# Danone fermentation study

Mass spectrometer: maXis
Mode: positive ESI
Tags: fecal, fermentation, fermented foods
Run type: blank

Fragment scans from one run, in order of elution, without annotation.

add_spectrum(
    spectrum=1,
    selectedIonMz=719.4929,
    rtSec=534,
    mz_values=np.array([87.0447, 99.0828, 101.0649, 117.0907, 157.1252, 186.1215, 195.0058, 195.1500, 215.1502, 322.2329, 487.3224, 717.0040, 717.5319, 719.4957]),
    intensity_values=np.array([13, 5, 3, 12, 5, 3, 3, 3, 4, 3, 3, 11, 9, 100])
)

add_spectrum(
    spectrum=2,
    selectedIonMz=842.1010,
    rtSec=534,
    mz_values=np.array([87.0435, 117.0916, 175.1331, 215.1460, 233.1705, 299.7269, 337.1026, 365.1321, 389.2321, 679.4606, 822.2956, 839.2460, 839.5767, 842.1078]),
    intensity_values=np.array([9, 14, 16, 7, 11, 8, 12, 10, 8, 9, 7, 10, 17, 100])
)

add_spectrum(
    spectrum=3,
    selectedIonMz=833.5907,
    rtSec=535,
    mz_values=np.array([99.0803, 117.0897, 157.1256, 175.1313, 186.1244, 215.1444, 233.1722, 234.1740, 244.1649, 273.1913, 273.6958, 291.2187, 302.2087, 371.2424]),
    intensity_values=np.array([24, 100, 15, 69, 25, 39, 62, 15, 30, 33, 17, 18, 16, 12])
)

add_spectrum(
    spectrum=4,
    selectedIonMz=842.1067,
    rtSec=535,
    mz_values=np.array([99.0813, 115.0753, 117.0905, 175.1317, 215.0827, 215.1471, 233.1710, 329.1933, 337.1089, 365.1292, 371.2496, 834.0952, 839.5865, 842.1042]),
    intensity_values=np.array([16, 27, 44, 19, 14, 17, 29, 15, 49, 20, 23, 18, 19, 100])
)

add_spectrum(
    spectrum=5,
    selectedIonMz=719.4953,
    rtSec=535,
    mz_values=np.array([87.0445, 117.0923, 157.1199, 175.1307, 204.1534, 233.1706, 317.2164, 418.3076, 662.1098, 677.4594, 680.7100, 717.0082, 717.5233, 719.4949]),
    intensity_values=np.array([6, 16, 7, 6, 6, 7, 4, 5, 4, 4, 4, 13, 13, 100])
)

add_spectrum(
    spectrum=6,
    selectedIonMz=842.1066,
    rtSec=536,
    mz_values=np.array([81.0295, 87.0430, 117.0906, 157.1205, 233.1787, 273.1803, 313.1966, 337.1010, 365.1367, 561.3737, 834.5883, 839.2445, 839.6339, 842.1047]),
    intensity_values=np.array([10, 14, 31, 16, 10, 12, 12, 23, 10, 10, 14, 13, 12, 100])
)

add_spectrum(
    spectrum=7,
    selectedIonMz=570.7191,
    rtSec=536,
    mz_values=np.array([117.0896, 175.1341, 215.1444, 244.1619, 248.1592, 282.2919, 283.2857, 284.2848, 311.3136, 312.3245, 365.1427, 522.3355, 568.5739, 570.7156]),
    intensity_values=np.array([6, 5, 6, 5, 5, 8, 11, 5, 15, 7, 6, 5, 8, 100])
)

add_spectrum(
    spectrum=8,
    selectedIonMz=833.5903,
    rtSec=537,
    mz_values=np.array([81.0326, 117.0900, 175.1318, 186.1216, 215.1438, 233.1760, 244.1678, 273.1914, 282.1868, 302.2149, 302.7080, 349.2580, 679.4602, 735.4984]),
    intensity_values=np.array([13, 100, 71, 29, 24, 46, 33, 26, 12, 16, 21, 15, 12, 12])
)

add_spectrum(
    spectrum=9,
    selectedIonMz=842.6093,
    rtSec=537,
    mz_values=np.array([115.0747, 117.0928, 175.1338, 233.1733, 291.2201, 331.1943, 337.1015, 389.2487, 506.3757, 507.3461, 621.4382, 840.9038, 841.0948, 842.6055]),
    intensity_values=np.array([21, 20, 19, 29, 12, 11, 16, 16, 11, 12, 13, 22, 16, 100])
)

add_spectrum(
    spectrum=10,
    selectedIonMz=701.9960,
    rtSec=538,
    mz_values=np.array([99.0813, 115.0753, 157.1210, 207.1233, 337.1025, 365.1324, 681.4739, 698.4526, 698.9613, 699.4563, 699.4985, 699.9813, 700.4710, 701.9959]),
    intensity_values=np.array([42, 32, 35, 23, 22, 91, 27, 77, 100, 54, 48, 84, 25, 83])
)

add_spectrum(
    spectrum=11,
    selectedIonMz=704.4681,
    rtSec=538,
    mz_values=np.array([99.0825, 117.0887, 157.0947, 157.1218, 175.1302, 206.1398, 235.1616, 331.2508, 337.1031, 365.1349, 366.1420, 701.9917, 702.4981, 704.4744]),
    intensity_values=np.array([3, 5, 3, 3, 5, 6, 6, 3, 3, 36, 6, 21, 24, 100])
)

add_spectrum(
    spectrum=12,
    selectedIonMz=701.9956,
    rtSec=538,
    mz_values=np.array([117.0907, 157.1199, 337.1030, 351.7455, 365.1313, 366.1408, 681.4798, 698.4105, 698.4628, 698.9628, 699.4734, 699.5422, 699.9755, 701.9908]),
    intensity_values=np.array([34, 30, 16, 20, 32, 19, 19, 30, 41, 42, 90, 19, 43, 100])
)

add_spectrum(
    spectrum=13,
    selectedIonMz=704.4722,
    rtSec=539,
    mz_values=np.array([87.0403, 99.0802, 101.0696, 101.0977, 206.1491, 233.1802, 235.1582, 365.1345, 366.1420, 681.4830, 701.9886, 702.1693, 702.4934, 704.4688]),
    intensity_values=np.array([4, 4, 6, 5, 4, 5, 4, 52, 9, 5, 21, 5, 11, 100])
)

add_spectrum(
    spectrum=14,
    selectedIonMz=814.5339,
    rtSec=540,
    mz_values=np.array([87.0427, 175.1276, 203.1322, 215.1474, 273.1815, 554.3893, 587.5460, 679.4584, 763.8326, 791.5389, 792.0302, 812.0585, 812.5616, 814.5359]),
    intensity_values=np.array([16, 5, 5, 6, 4, 5, 4, 4, 5, 6, 5, 38, 25, 100])
)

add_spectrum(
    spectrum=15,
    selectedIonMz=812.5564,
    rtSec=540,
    mz_values=np.array([87.0439, 118.0924, 233.1685, 337.1124, 389.2400, 405.4442, 480.2961, 496.3330, 554.3767, 727.9685, 791.5394, 809.5543, 810.0724, 812.5557]),
    intensity_values=np.array([33, 22, 16, 26, 20, 21, 19, 21, 32, 17, 56, 24, 22, 100])
)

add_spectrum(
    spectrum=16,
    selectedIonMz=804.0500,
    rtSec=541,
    mz_values=np.array([81.0312, 87.0437, 99.0777, 117.0906, 157.1234, 173.1204, 175.1324, 200.1239, 203.1315, 229.1444, 255.1577, 258.1606, 291.2121, 316.7117]),
    intensity_values=np.array([7, 100, 15, 25, 7, 8, 33, 8, 9, 20, 9, 13, 7, 10])
)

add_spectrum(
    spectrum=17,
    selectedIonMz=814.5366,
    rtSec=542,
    mz_values=np.array([81.0308, 87.0433, 115.0766, 117.0907, 200.1230, 203.1270, 337.1003, 763.0156, 791.5344, 792.0499, 792.5309, 812.0569, 812.5616, 814.5364]),
    intensity_values=np.array([3, 13, 4, 3, 3, 3, 3, 3, 5, 4, 3, 32, 40, 100])
)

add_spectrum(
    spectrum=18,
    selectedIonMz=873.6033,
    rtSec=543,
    mz_values=np.array([207.1274, 337.0919, 460.2214, 461.2359, 525.8635, 533.2550, 534.2615, 592.2686, 593.2789, 594.2819, 822.2399, 871.1255, 871.5846, 873.6008]),
    intensity_values=np.array([7, 7, 7, 7, 7, 24, 10, 18, 40, 19, 7, 20, 61, 100])
)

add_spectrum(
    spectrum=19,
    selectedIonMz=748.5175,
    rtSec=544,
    mz_values=np.array([87.0440, 99.0799, 117.0902, 175.1333, 195.1490, 233.1747, 259.8499, 389.2564, 679.4743, 744.8395, 745.1779, 745.5148, 746.5292, 748.5161]),
    intensity_values=np.array([35, 12, 34, 24, 11, 12, 12, 13, 12, 26, 34, 22, 14, 100])
)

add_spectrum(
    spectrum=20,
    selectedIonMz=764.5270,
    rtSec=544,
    mz_values=np.array([87.0440, 99.0783, 117.0901, 203.1276, 233.1806, 235.1673, 337.1151, 447.2892, 761.5472, 761.8538, 762.1981, 762.5297, 762.8679, 764.5273]),
    intensity_values=np.array([9, 5, 13, 6, 10, 9, 7, 7, 5, 7, 15, 13, 12, 100])
)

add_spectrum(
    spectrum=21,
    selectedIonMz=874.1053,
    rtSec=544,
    mz_values=np.array([117.0900, 175.1323, 533.2601, 534.2572, 592.2717, 593.2725, 594.2777, 870.1050, 871.1204, 871.4959, 871.5751, 872.1353, 872.5745, 874.1056]),
    intensity_values=np.array([4, 5, 10, 4, 8, 22, 9, 5, 25, 5, 44, 10, 32, 100])
)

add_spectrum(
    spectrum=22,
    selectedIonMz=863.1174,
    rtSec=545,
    mz_values=np.array([99.0780, 115.0802, 117.0891, 175.1339, 176.1359, 186.1249, 215.1442, 233.1717, 255.1549, 273.1845, 291.2159, 302.7100, 331.2237, 679.4642]),
    intensity_values=np.array([10, 11, 100, 61, 14, 19, 29, 17, 12, 25, 18, 13, 12, 14])
)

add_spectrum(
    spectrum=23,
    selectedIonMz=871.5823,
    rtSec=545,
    mz_values=np.array([99.0777, 117.0879, 233.1786, 365.1346, 389.2420, 460.2195, 533.2570, 534.2570, 583.3963, 592.2731, 593.2801, 594.2769, 869.1541, 871.5761]),
    intensity_values=np.array([10, 21, 11, 13, 12, 12, 40, 20, 10, 35, 78, 43, 11, 100])
)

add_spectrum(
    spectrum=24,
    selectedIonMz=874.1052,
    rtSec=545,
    mz_values=np.array([117.0903, 233.1778, 533.2525, 592.2659, 593.2739, 594.2718, 863.1334, 870.5552, 871.1245, 871.4727, 871.5729, 872.1303, 872.5800, 874.1066]),
    intensity_values=np.array([8, 4, 14, 4, 19, 4, 3, 3, 23, 3, 46, 12, 35, 100])
)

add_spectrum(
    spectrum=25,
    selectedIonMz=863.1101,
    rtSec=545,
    mz_values=np.array([99.0804, 115.0747, 117.0919, 135.0999, 175.1343, 186.1232, 215.1460, 233.1765, 244.1660, 255.1658, 273.6939, 302.7103, 331.1990, 470.3612]),
    intensity_values=np.array([13, 33, 100, 17, 81, 57, 21, 28, 28, 19, 21, 13, 13, 14])
)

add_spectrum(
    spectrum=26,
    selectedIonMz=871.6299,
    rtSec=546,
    mz_values=np.array([117.0888, 175.1336, 233.1765, 445.2093, 459.2157, 460.2223, 467.3128, 533.2539, 534.2529, 592.2656, 593.2748, 594.2823, 737.5043, 868.6612]),
    intensity_values=np.array([28, 21, 12, 15, 18, 14, 13, 53, 19, 52, 100, 47, 12, 14])
)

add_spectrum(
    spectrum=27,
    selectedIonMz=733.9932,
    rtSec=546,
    mz_values=np.array([81.0329, 87.0439, 99.0801, 117.0905, 157.1214, 175.1334, 206.1433, 215.1547, 380.2392, 438.2915, 730.9979, 731.5173, 732.0252, 733.9923]),
    intensity_values=np.array([10, 10, 19, 10, 32, 11, 11, 12, 11, 13, 19, 34, 14, 100])
)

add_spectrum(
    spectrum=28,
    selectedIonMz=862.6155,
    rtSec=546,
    mz_values=np.array([81.0320, 99.0812, 115.0749, 117.0899, 135.1002, 157.1208, 175.1327, 215.1478, 233.1753, 244.1685, 273.1893, 291.2148, 302.2058, 349.2644]),
    intensity_values=np.array([18, 19, 19, 100, 16, 15, 78, 40, 64, 44, 15, 29, 38, 15])
)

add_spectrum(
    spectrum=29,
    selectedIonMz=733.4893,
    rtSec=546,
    mz_values=np.array([87.0429, 99.0818, 101.0958, 157.1174, 175.1355, 235.1618, 264.1852, 287.1950, 411.2714, 681.4646, 710.9937, 731.0123, 731.5125, 733.4896]),
    intensity_values=np.array([10, 11, 9, 19, 10, 9, 14, 9, 11, 12, 12, 21, 40, 100])
)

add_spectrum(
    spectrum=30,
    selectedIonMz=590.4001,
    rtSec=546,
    mz_values=np.array([81.0313, 117.0913, 175.1308, 186.1252, 215.1445, 245.1802, 310.3106, 587.0708, 587.4721, 587.5479, 588.3784, 588.5498, 588.8773, 590.4020]),
    intensity_values=np.array([3, 3, 3, 4, 4, 2, 9, 2, 4, 100, 6, 54, 2, 45])
)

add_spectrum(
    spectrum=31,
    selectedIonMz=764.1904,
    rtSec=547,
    mz_values=np.array([115.0744, 117.0916, 233.1727, 258.1657, 337.0959, 363.8988, 380.2472, 438.7944, 467.8117, 496.3342, 525.3451, 760.8685, 762.5345, 764.1899]),
    intensity_values=np.array([7, 15, 9, 7, 9, 7, 9, 7, 7, 13, 10, 8, 34, 100])
)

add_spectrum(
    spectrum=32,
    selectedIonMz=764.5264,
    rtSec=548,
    mz_values=np.array([87.0428, 115.0736, 117.0901, 233.1747, 438.2885, 467.3020, 496.3264, 563.3748, 583.3939, 737.4968, 757.1933, 762.5439, 762.8772, 764.5319]),
    intensity_values=np.array([9, 7, 7, 5, 10, 5, 9, 8, 5, 12, 7, 24, 16, 100])
)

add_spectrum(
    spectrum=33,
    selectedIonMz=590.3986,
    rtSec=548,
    mz_values=np.array([97.9294, 117.0927, 186.1271, 190.8982, 257.0217, 310.3151, 337.0977, 365.1275, 587.4926, 587.5457, 588.4119, 588.5547, 588.8852, 590.3995]),
    intensity_values=np.array([5, 6, 5, 3, 3, 6, 5, 4, 5, 100, 4, 32, 6, 63])
)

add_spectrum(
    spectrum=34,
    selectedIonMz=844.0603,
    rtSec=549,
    mz_values=np.array([87.0433, 290.7830, 337.0970, 737.5181, 820.5572, 821.0695, 840.9219, 841.0836, 841.2295, 841.5735, 841.9047, 842.0718, 842.2469, 844.0596]),
    intensity_values=np.array([9, 5, 11, 5, 17, 8, 8, 19, 8, 40, 23, 17, 12, 100])
)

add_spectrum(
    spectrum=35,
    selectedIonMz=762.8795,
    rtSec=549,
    mz_values=np.array([99.0806, 117.0910, 157.1007, 175.1315, 233.1808, 325.2171, 389.2547, 438.2904, 447.2939, 467.3118, 496.3355, 505.3387, 525.8575, 762.8725]),
    intensity_values=np.array([22, 34, 23, 24, 36, 34, 19, 22, 40, 20, 25, 22, 22, 100])
)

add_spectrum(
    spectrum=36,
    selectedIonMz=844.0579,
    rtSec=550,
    mz_values=np.array([87.0429, 99.0794, 229.1410, 337.1021, 821.0557, 821.5507, 839.9262, 841.0778, 841.2352, 841.5803, 841.9236, 842.0862, 842.2489, 844.0615]),
    intensity_values=np.array([25, 5, 8, 10, 4, 5, 4, 41, 4, 37, 16, 17, 13, 100])
)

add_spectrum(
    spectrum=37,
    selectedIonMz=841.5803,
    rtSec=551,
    mz_values=np.array([87.0447, 117.0958, 203.1306, 261.1685, 337.1052, 341.1960, 820.5510, 821.0554, 821.5583, 823.5427, 838.6094, 839.1050, 839.5701, 841.5806]),
    intensity_values=np.array([47, 10, 16, 11, 15, 12, 81, 41, 13, 11, 19, 24, 10, 100])
)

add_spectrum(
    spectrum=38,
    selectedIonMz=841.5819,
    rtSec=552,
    mz_values=np.array([87.0438, 175.1310, 203.1267, 337.1027, 417.2477, 587.0912, 792.5396, 798.0482, 820.5549, 821.0595, 839.0914, 839.2447, 839.9307, 841.5828]),
    intensity_values=np.array([47, 11, 14, 22, 10, 12, 13, 11, 38, 12, 26, 20, 13, 100])
)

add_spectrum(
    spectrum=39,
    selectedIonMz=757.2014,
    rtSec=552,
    mz_values=np.array([99.0823, 101.0976, 117.0904, 215.1489, 233.1732, 255.1542, 305.8675, 389.2433, 409.2680, 447.2968, 496.3343, 525.3539, 621.4182, 737.4910]),
    intensity_values=np.array([74, 50, 62, 52, 54, 57, 56, 89, 53, 79, 79, 100, 69, 61])
)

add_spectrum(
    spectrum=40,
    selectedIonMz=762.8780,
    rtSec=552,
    mz_values=np.array([87.0438, 99.0815, 115.0754, 117.0911, 157.1215, 175.1337, 496.3222, 563.3726, 583.3848, 621.4188, 661.4549, 679.4625, 756.8828, 762.8776]),
    intensity_values=np.array([48, 60, 26, 34, 27, 62, 34, 47, 29, 36, 39, 29, 25, 100])
)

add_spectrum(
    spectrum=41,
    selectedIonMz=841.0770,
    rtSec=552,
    mz_values=np.array([87.0440, 117.0930, 145.0826, 200.1227, 203.1272, 337.1039, 338.1037, 791.5175, 820.5594, 821.0504, 821.5611, 838.6099, 839.0850, 841.0782]),
    intensity_values=np.array([45, 15, 7, 18, 13, 23, 9, 7, 18, 14, 8, 11, 13, 100])
)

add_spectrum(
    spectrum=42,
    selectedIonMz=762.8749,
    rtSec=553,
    mz_values=np.array([87.0444, 101.0963, 117.0918, 157.1203, 175.1332, 409.2693, 447.3022, 467.3119, 505.3353, 583.3873, 679.4583, 737.5052, 757.2122, 762.8765]),
    intensity_values=np.array([32, 32, 72, 31, 28, 32, 34, 28, 30, 34, 30, 42, 38, 100])
)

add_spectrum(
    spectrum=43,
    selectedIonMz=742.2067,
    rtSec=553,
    mz_values=np.array([87.0399, 99.0790, 101.0957, 108.0874, 117.0893, 137.1130, 157.1216, 166.1276, 175.1335, 233.1702, 253.1889, 291.2178, 337.1057, 368.2639]),
    intensity_values=np.array([13, 22, 16, 34, 100, 12, 26, 25, 84, 68, 12, 23, 12, 15])
)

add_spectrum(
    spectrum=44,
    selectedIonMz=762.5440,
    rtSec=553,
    mz_values=np.array([87.0431, 117.0909, 175.1332, 313.1998, 389.2680, 409.2679, 438.2836, 447.2968, 496.3278, 505.3315, 563.3792, 621.4193, 679.4569, 739.4994]),
    intensity_values=np.array([100, 49, 55, 57, 61, 62, 49, 54, 41, 44, 67, 40, 49, 53])
)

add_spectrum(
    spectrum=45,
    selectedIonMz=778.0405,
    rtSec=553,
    mz_values=np.array([87.0427, 99.0827, 117.0934, 186.1228, 233.1769, 255.1655, 272.2008, 305.8784, 337.1052, 343.9066, 736.0406, 775.0536, 775.5402, 778.0436]),
    intensity_values=np.array([54, 25, 20, 16, 16, 16, 18, 22, 31, 16, 23, 31, 22, 100])
)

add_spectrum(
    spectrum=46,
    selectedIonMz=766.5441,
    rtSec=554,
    mz_values=np.array([87.0437, 117.0895, 157.1201, 215.1476, 438.2874, 762.8515, 763.0138, 763.2080, 763.5159, 763.8392, 764.1921, 764.5272, 764.7695, 764.8641]),
    intensity_values=np.array([4, 5, 5, 4, 4, 4, 6, 6, 12, 7, 72, 100, 4, 67])
)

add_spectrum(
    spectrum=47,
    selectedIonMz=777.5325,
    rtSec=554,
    mz_values=np.array([87.0440, 157.1216, 175.1301, 177.1219, 186.1185, 208.9269, 233.1788, 285.8481, 305.8790, 316.2401, 377.2585, 693.9747, 775.5720, 777.5340]),
    intensity_values=np.array([8, 16, 14, 9, 7, 5, 7, 7, 6, 7, 5, 6, 12, 100])
)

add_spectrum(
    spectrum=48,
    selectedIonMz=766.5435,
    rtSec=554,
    mz_values=np.array([99.0792, 157.1233, 175.1333, 235.1647, 525.3563, 554.3651, 762.5200, 763.0186, 763.2106, 763.5090, 763.8466, 764.1913, 764.5272, 764.8629]),
    intensity_values=np.array([6, 4, 3, 3, 3, 4, 5, 5, 11, 10, 6, 61, 100, 69])
)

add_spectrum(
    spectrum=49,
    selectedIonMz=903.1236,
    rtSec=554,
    mz_values=np.array([101.0951, 115.0746, 251.1934, 291.2236, 337.1052, 448.3003, 587.5538, 764.1811, 899.6215, 900.1535, 900.6796, 901.1493, 901.6060, 903.1214]),
    intensity_values=np.array([8, 9, 10, 8, 8, 7, 8, 9, 10, 7, 16, 15, 34, 100])
)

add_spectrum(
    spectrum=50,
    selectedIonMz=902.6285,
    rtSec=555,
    mz_values=np.array([186.1248, 215.1386, 291.2227, 423.2742, 497.5160, 522.2346, 587.5458, 597.9676, 841.9113, 842.4968, 899.6058, 900.1561, 900.6682, 902.6230]),
    intensity_values=np.array([5, 4, 6, 5, 5, 5, 7, 4, 4, 5, 8, 5, 17, 100])
)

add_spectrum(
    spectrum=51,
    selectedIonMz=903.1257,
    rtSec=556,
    mz_values=np.array([87.0455, 117.0913, 215.1480, 233.1736, 284.8163, 587.5800, 811.7977, 899.6429, 900.1442, 900.6511, 901.1546, 901.5277, 901.6241, 903.1249]),
    intensity_values=np.array([6, 6, 5, 11, 9, 5, 5, 5, 8, 25, 18, 6, 17, 100])
)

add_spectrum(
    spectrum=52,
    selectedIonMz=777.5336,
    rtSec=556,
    mz_values=np.array([87.0440, 101.0972, 117.0916, 186.1259, 203.1367, 206.1307, 371.2358, 693.9932, 757.5131, 774.2155, 775.0215, 775.0591, 775.5621, 777.5345]),
    intensity_values=np.array([12, 6, 16, 7, 9, 9, 7, 8, 12, 8, 10, 15, 8, 100])
)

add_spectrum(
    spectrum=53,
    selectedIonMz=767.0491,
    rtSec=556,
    mz_values=np.array([81.0319, 99.0798, 117.0920, 157.1194, 763.0074, 763.2049, 763.5294, 763.8480, 764.0185, 764.1935, 764.5281, 764.8633, 765.1957, 765.5355]),
    intensity_values=np.array([4, 7, 4, 4, 9, 4, 8, 4, 7, 68, 100, 64, 29, 10])
)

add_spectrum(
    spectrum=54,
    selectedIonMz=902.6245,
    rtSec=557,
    mz_values=np.array([87.0454, 117.0916, 175.1336, 215.1638, 291.2197, 587.5467, 892.6497, 899.1313, 899.2828, 899.6440, 899.9391, 900.1348, 900.6392, 902.6229]),
    intensity_values=np.array([3, 5, 5, 3, 3, 4, 3, 3, 5, 4, 6, 12, 21, 100])
)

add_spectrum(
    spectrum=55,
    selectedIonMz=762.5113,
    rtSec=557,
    mz_values=np.array([81.0292, 99.0797, 101.0702, 175.1317, 267.1783, 380.2461, 438.2973, 467.8030, 496.8333, 737.5039, 739.5157, 760.0375, 760.5334, 762.5167]),
    intensity_values=np.array([16, 17, 17, 24, 26, 17, 18, 19, 16, 25, 27, 17, 24, 100])
)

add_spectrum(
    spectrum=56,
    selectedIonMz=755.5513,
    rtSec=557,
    mz_values=np.array([99.0793, 101.0951, 117.0907, 186.1268, 247.8299, 409.2649, 438.2898, 438.7924, 447.2993, 467.3095, 496.3264, 525.3486, 554.3742, 621.4249]),
    intensity_values=np.array([54, 34, 100, 35, 64, 42, 57, 43, 40, 53, 44, 38, 35, 35])
)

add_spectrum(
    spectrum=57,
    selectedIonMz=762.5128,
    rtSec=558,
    mz_values=np.array([87.0424, 99.0783, 101.0960, 115.0735, 157.1218, 206.1364, 233.1720, 325.2205, 447.2905, 496.3263, 737.5034, 739.5228, 760.0405, 760.5381]),
    intensity_values=np.array([38, 53, 34, 37, 91, 35, 46, 30, 36, 43, 38, 32, 47, 100])
)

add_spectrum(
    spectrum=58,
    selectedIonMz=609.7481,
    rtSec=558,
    mz_values=np.array([81.0307, 117.0917, 175.1345, 186.1203, 215.1428, 233.1772, 244.1666, 310.3111, 313.7137, 337.1272, 353.3130, 443.7845, 471.2482, 609.7529]),
    intensity_values=np.array([9, 22, 8, 8, 16, 10, 17, 10, 6, 8, 6, 7, 6, 100])
)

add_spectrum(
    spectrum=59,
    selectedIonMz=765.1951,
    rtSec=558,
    mz_values=np.array([99.0809, 157.1218, 175.1310, 233.1736, 235.1580, 438.2871, 505.3362, 621.4235, 762.5156, 762.8742, 763.0125, 763.2106, 763.5283, 765.1968]),
    intensity_values=np.array([21, 39, 20, 17, 13, 17, 15, 17, 71, 37, 93, 29, 32, 100])
)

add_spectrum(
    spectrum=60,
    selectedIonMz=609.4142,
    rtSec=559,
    mz_values=np.array([81.0315, 99.0781, 108.0780, 113.0567, 124.0803, 175.1276, 255.1553, 267.1771, 363.9390, 371.2447, 570.6893, 602.7552, 606.3712, 609.4122]),
    intensity_values=np.array([10, 7, 6, 6, 8, 5, 6, 6, 7, 8, 6, 6, 5, 100])
)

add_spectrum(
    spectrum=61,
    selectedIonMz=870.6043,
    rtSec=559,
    mz_values=np.array([87.0436, 99.0846, 235.1660, 389.2454, 505.3433, 533.2578, 592.2691, 593.2772, 594.2850, 595.2697, 849.5784, 850.0791, 867.6357, 870.6019]),
    intensity_values=np.array([100, 24, 25, 21, 21, 62, 49, 73, 26, 21, 72, 38, 25, 48])
)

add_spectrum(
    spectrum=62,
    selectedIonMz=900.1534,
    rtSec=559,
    mz_values=np.array([99.0760, 115.0760, 175.1343, 191.9101, 285.2038, 365.1595, 735.4428, 735.4807, 841.2366, 841.5479, 841.9161, 842.5948, 898.1758, 900.1617]),
    intensity_values=np.array([31, 31, 100, 31, 29, 33, 35, 34, 34, 41, 50, 46, 43, 100])
)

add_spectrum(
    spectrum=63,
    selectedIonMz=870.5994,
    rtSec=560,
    mz_values=np.array([87.0450, 175.1352, 203.1266, 365.1301, 438.3061, 533.2552, 592.2601, 593.2749, 594.2744, 849.5760, 850.0742, 867.6207, 868.1223, 870.5891]),
    intensity_values=np.array([88, 24, 34, 30, 25, 53, 26, 86, 60, 33, 42, 33, 42, 100])
)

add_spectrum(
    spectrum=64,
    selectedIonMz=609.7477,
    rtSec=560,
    mz_values=np.array([81.0321, 166.1088, 175.1401, 186.1191, 216.1499, 233.1768, 247.8342, 326.3325, 448.4835, 588.4006, 590.5912, 607.0931, 608.2287, 609.7469]),
    intensity_values=np.array([7, 6, 6, 7, 9, 7, 5, 5, 6, 5, 6, 5, 5, 100])
)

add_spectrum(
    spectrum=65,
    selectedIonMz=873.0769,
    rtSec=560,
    mz_values=np.array([87.0432, 101.0974, 145.0907, 365.1350, 533.2583, 593.2794, 849.5855, 850.0692, 850.5848, 870.1028, 870.6004, 871.1042, 871.5725, 873.0804]),
    intensity_values=np.array([8, 4, 4, 4, 8, 7, 8, 9, 4, 27, 25, 22, 28, 100])
)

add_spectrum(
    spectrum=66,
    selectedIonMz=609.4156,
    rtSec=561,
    mz_values=np.array([117.0854, 186.1263, 201.0435, 233.1726, 247.8287, 258.1704, 267.1715, 302.6913, 380.2381, 409.2842, 438.2771, 458.3462, 583.7090, 609.4132]),
    intensity_values=np.array([10, 5, 7, 5, 7, 5, 5, 5, 8, 5, 5, 7, 5, 100])
)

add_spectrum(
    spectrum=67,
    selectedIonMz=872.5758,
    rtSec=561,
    mz_values=np.array([81.0324, 87.0431, 101.0719, 145.0840, 337.1079, 533.2567, 593.2822, 594.2801, 849.5746, 850.0698, 870.0397, 870.0994, 870.6011, 872.5762]),
    intensity_values=np.array([3, 12, 3, 4, 3, 6, 6, 3, 4, 5, 3, 21, 27, 100])
)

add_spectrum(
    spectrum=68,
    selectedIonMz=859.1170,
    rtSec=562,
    mz_values=np.array([81.0325, 87.0435, 117.0887, 145.0880, 175.1335, 203.1306, 215.1427, 229.1432, 233.1768, 258.1600, 291.2223, 316.2036, 777.5180, 857.5699]),
    intensity_values=np.array([8, 100, 15, 11, 9, 13, 7, 17, 10, 9, 9, 12, 8, 8])
)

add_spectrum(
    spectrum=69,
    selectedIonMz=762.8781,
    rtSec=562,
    mz_values=np.array([99.0809, 117.0923, 175.1315, 215.1500, 409.2677, 447.2925, 467.2955, 612.4119, 621.4190, 679.4680, 737.5070, 757.2030, 761.2314, 762.8735]),
    intensity_values=np.array([39, 61, 51, 37, 37, 39, 32, 32, 36, 28, 41, 40, 31, 100])
)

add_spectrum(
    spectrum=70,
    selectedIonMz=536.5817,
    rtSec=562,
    mz_values=np.array([156.0126, 250.9850, 254.2485, 282.2797, 283.2831, 284.2921, 285.2908, 298.3324, 299.3092, 300.2990, 308.0614, 337.1024, 371.0131, 536.5790]),
    intensity_values=np.array([4, 5, 4, 80, 17, 19, 4, 4, 15, 4, 4, 5, 4, 100])
)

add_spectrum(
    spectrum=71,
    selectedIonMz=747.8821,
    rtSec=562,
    mz_values=np.array([81.0321, 101.0960, 108.0837, 115.0773, 117.0919, 137.1066, 157.1196, 166.1274, 175.1317, 215.1526, 233.1727, 291.2136, 447.2950, 505.3365]),
    intensity_values=np.array([33, 20, 57, 55, 100, 45, 37, 38, 50, 20, 48, 29, 32, 31])
)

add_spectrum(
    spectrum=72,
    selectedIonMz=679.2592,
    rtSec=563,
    mz_values=np.array([117.0923, 147.1251, 177.1073, 258.1678, 305.8715, 337.1029, 338.1135, 365.1366, 366.1405, 525.3456, 551.2841, 664.5052, 676.4708, 677.4087]),
    intensity_values=np.array([3, 3, 3, 4, 3, 75, 12, 100, 33, 4, 3, 3, 3, 24])
)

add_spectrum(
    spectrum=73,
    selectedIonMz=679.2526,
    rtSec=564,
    mz_values=np.array([139.0751, 175.1321, 337.0224, 337.1053, 338.1091, 365.0862, 365.1360, 366.1423, 445.2728, 595.0596, 631.4106, 663.4476, 677.4120]),
    intensity_values=np.array([3, 2, 2, 50, 7, 2, 100, 14, 3, 2, 6, 2, 18])
)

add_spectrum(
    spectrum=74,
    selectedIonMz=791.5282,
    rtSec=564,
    mz_values=np.array([166.1287, 175.1352, 190.9025, 215.1650, 233.1630, 341.3261, 747.4956, 769.5300, 787.5302, 789.0762, 789.3542, 789.5650, 789.6067, 791.5330]),
    intensity_values=np.array([14, 21, 27, 16, 14, 15, 16, 13, 17, 29, 14, 24, 17, 100])
)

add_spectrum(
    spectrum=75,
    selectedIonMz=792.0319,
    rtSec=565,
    mz_values=np.array([87.0438, 99.0795, 101.0909, 157.1220, 175.1354, 190.9021, 206.1409, 215.1629, 235.1640, 747.5050, 789.0477, 789.5507, 790.0541, 792.0320]),
    intensity_values=np.array([14, 10, 10, 33, 17, 28, 24, 13, 20, 9, 45, 37, 37, 100])
)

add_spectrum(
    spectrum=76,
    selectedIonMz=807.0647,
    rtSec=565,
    mz_values=np.array([87.0429, 117.0921, 186.1233, 203.1261, 262.1991, 264.1802, 309.7024, 369.0709, 728.5089, 786.2709, 804.0671, 805.0920, 805.5227, 807.0639]),
    intensity_values=np.array([23, 26, 19, 15, 9, 10, 9, 9, 14, 10, 30, 17, 50, 100])
)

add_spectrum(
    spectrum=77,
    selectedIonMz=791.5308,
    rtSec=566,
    mz_values=np.array([87.0454, 101.0994, 157.1223, 158.1256, 190.9062, 208.9180, 215.1641, 293.2096, 740.0306, 747.4887, 789.0591, 789.4124, 789.5582, 791.5284]),
    intensity_values=np.array([14, 12, 17, 8, 10, 10, 14, 8, 10, 9, 45, 11, 45, 100])
)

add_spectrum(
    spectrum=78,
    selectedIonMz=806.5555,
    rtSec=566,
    mz_values=np.array([81.0315, 101.0698, 137.1076, 175.1352, 247.1767, 302.2097, 331.2206, 359.2606, 503.8257, 719.5010, 795.5552, 804.0836, 804.5815, 806.5548]),
    intensity_values=np.array([8, 10, 6, 15, 7, 6, 6, 7, 7, 6, 6, 9, 14, 100])
)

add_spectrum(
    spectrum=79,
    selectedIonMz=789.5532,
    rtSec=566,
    mz_values=np.array([81.0333, 215.1532, 233.1741, 337.0992, 534.4432, 772.0600, 785.4803, 785.5441, 786.0206, 786.5197, 787.0394, 787.4617, 787.5396, 789.5494]),
    intensity_values=np.array([34, 27, 42, 35, 30, 31, 40, 54, 81, 100, 33, 29, 31, 77])
)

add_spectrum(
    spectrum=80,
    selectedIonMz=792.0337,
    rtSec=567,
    mz_values=np.array([87.0403, 99.0808, 115.0749, 117.0880, 157.1231, 190.9011, 206.1403, 208.9144, 747.4876, 769.0384, 789.0564, 789.5565, 790.0607, 792.0386]),
    intensity_values=np.array([12, 15, 16, 9, 29, 34, 19, 9, 12, 18, 37, 35, 27, 100])
)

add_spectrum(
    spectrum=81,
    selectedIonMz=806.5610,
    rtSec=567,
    mz_values=np.array([87.0423, 117.0921, 175.1326, 190.9039, 207.1235, 238.9158, 337.1102, 433.2958, 728.0167, 803.6057, 804.0826, 804.5819, 804.6494, 806.5607]),
    intensity_values=np.array([12, 18, 13, 11, 5, 8, 6, 5, 7, 6, 11, 17, 6, 100])
)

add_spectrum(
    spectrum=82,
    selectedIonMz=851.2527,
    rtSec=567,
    mz_values=np.array([175.1369, 223.0662, 285.0084, 297.0786, 299.0626, 355.0706, 356.0681, 359.0297, 371.1048, 372.1044, 373.1012, 445.1204, 808.0057, 849.5772]),
    intensity_values=np.array([20, 15, 22, 19, 29, 44, 36, 31, 59, 19, 33, 34, 100, 14])
)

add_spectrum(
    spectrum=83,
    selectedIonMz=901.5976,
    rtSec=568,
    mz_values=np.array([81.0304, 87.0443, 117.0896, 365.1514, 815.0328, 841.5849, 841.9380, 842.2484, 878.5969, 879.0830, 879.6088, 899.1254, 899.6232, 901.6025]),
    intensity_values=np.array([8, 32, 8, 8, 9, 9, 8, 13, 10, 26, 9, 18, 36, 100])
)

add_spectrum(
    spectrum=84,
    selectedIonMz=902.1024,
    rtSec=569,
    mz_values=np.array([87.0439, 117.0894, 145.0904, 157.1193, 229.1404, 842.2490, 878.6003, 879.0958, 879.5965, 899.1283, 899.2900, 899.6192, 900.1312, 902.1046]),
    intensity_values=np.array([24, 6, 4, 4, 4, 5, 5, 10, 6, 21, 4, 22, 22, 100])
)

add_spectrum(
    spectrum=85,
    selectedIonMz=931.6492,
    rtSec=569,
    mz_values=np.array([81.0298, 101.0706, 117.0951, 157.1213, 233.0110, 233.1759, 315.2083, 337.0997, 448.8315, 885.6194, 901.4065, 929.1636, 929.6664, 931.6464]),
    intensity_values=np.array([5, 4, 3, 7, 3, 3, 5, 10, 3, 4, 3, 8, 18, 100])
)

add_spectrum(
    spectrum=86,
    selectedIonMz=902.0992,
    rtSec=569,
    mz_values=np.array([87.0440, 117.0921, 186.1181, 229.1420, 233.1726, 371.2398, 649.4100, 878.6017, 879.0984, 899.1275, 899.6252, 899.9608, 900.1260, 902.1024]),
    intensity_values=np.array([16, 4, 2, 2, 3, 3, 2, 6, 10, 19, 19, 3, 11, 100])
)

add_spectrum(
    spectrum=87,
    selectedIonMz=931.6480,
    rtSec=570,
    mz_values=np.array([87.0445, 117.0905, 175.1307, 188.1354, 233.1732, 339.0736, 621.4133, 761.5952, 818.5708, 843.5516, 928.6287, 929.1716, 929.6545, 931.6437]),
    intensity_values=np.array([9, 6, 4, 5, 5, 4, 4, 5, 4, 4, 6, 21, 11, 100])
)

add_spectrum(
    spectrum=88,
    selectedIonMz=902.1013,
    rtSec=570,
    mz_values=np.array([87.0439, 117.0871, 175.1354, 849.5566, 878.6005, 879.1116, 879.5969, 899.1194, 899.2140, 899.6239, 900.0528, 900.1191, 900.2713, 902.1017]),
    intensity_values=np.array([19, 3, 3, 4, 5, 8, 6, 29, 3, 20, 4, 18, 4, 100])
)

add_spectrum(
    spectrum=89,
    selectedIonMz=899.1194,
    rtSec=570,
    mz_values=np.array([87.0434, 175.1334, 203.1264, 261.1694, 841.5865, 842.2678, 878.5961, 879.1002, 879.5970, 880.0876, 896.5752, 896.6558, 897.1649, 899.1190]),
    intensity_values=np.array([40, 11, 11, 12, 19, 15, 26, 23, 13, 10, 13, 12, 11, 100])
)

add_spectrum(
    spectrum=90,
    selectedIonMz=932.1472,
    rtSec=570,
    mz_values=np.array([81.0310, 117.0916, 157.1088, 287.1795, 337.1075, 371.2279, 735.4977, 880.9503, 881.6070, 929.1653, 929.5091, 929.6695, 930.1581, 932.1443]),
    intensity_values=np.array([3, 7, 4, 3, 7, 3, 3, 4, 3, 23, 3, 16, 7, 100])
)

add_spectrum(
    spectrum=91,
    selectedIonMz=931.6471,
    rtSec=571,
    mz_values=np.array([77.0409, 117.0891, 175.1317, 233.1730, 284.8104, 307.8817, 337.0991, 879.2457, 928.1561, 928.6746, 929.1763, 929.5358, 929.6719, 931.6448]),
    intensity_values=np.array([2, 5, 9, 2, 4, 3, 3, 3, 3, 3, 15, 3, 16, 100])
)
